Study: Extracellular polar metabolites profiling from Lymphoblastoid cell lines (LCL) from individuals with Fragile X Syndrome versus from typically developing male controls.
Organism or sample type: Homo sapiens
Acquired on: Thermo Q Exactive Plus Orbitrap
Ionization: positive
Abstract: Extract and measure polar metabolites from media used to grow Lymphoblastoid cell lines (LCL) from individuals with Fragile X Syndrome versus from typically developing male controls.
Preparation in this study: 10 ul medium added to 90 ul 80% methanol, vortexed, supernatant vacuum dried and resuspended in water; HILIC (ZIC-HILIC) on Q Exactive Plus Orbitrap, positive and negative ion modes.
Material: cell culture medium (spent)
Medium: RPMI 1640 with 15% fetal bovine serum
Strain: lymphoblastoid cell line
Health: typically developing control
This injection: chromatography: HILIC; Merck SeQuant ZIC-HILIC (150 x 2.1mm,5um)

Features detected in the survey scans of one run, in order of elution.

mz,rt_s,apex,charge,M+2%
404.174,718,3.3e4,-,-
158.081,718,2.5e4,-,-
205.092,718,2.5e4,-,-
90.092,719,4.7e5,-,-
188.107,719,3.2e4,-,-
150.055,719,3.1e4,-,-
159.987,719,1.7e4,-,-
164.930,721,1.8e5,-,-
242.999,721,3.5e4,-,-
163.123,721,2.8e4,-,-
251.185,721,2.7e4,-,-
261.121,721,2.5e4,-,-
280.162,721,2.4e4,-,-
222.920,722,7.1e4,-,-
160.984,722,4.5e4,-,-
204.007,722,3.1e4,-,-
238.952,722,3.0e4,-,-
89.073,722,2.6e4,-,-
108.058,722,2.4e4,-,-
192.138,724,4.4e4,-,-
186.912,724,4.4e4,-,-
303.920,724,3.9e4,-,-
168.044,724,3.1e4,-,-
203.970,724,3.1e4,-,-
130.164,724,3.0e4,-,-
203.183,724,2.5e4,-,-
325.902,724,2.4e4,-,-
182.032,724,2.3e4,-,-
181.014,724,2.2e4,-,-
86.097,725,4.0e5,-,-
177.102,725,1.1e5,-,-
223.954,725,9.8e4,-,-
220.925,725,6.0e4,-,-
281.938,725,4.0e4,-,-
241.952,725,3.4e4,-,-
167.118,725,3.3e4,-,-
127.123,725,3.1e4,-,-
215.175,725,2.9e4,-,-
186.196,725,2.8e4,-,-
126.075,725,2.7e4,-,-
